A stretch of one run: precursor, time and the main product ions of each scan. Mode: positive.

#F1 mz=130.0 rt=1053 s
          mz        Abund
        84.0          100
        84.0           23

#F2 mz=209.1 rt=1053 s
          mz        Abund
        79.0          100

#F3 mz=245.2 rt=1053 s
          mz        Abund
        97.0          100
        55.0           75

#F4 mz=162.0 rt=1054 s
          mz        Abund
       162.0          100
        58.9           90
        55.9           88
        57.9           30

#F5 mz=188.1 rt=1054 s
          mz        Abund
       188.0          100
        93.0           64
       106.0           52
        67.0           21
       103.0           19
        94.0           12

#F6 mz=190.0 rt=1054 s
          mz        Abund
        65.0          100
        79.0           55

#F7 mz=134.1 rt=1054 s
          mz        Abund
        64.9          100
        64.9           21
        57.9           20
       134.0           15

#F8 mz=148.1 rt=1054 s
          mz        Abund
        91.0          100
       148.0           57

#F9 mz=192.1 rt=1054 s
          mz        Abund
        91.0          100

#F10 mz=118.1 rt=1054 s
          mz        Abund
        58.0          100
       118.0           55
        76.9           20
        72.0           13
        61.9           12
        59.9            6

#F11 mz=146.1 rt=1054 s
          mz        Abund
       146.0          100
        59.9           44
        59.9           24
       100.9           21

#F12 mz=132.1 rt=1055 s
          mz        Abund
        62.9          100
       103.9           54

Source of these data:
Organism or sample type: Homo sapiens
MS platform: ABI Sciex 5600 TripleTOF
Study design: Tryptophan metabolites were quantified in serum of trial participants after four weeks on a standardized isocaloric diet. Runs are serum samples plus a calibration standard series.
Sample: treatment: standardized isocaloric diet; material: serum; time: 4 weeks on diet; method: reversed phase C18 UPLC, ABI Sciex 5600 TripleTOF; diluted factor: 2.5
Data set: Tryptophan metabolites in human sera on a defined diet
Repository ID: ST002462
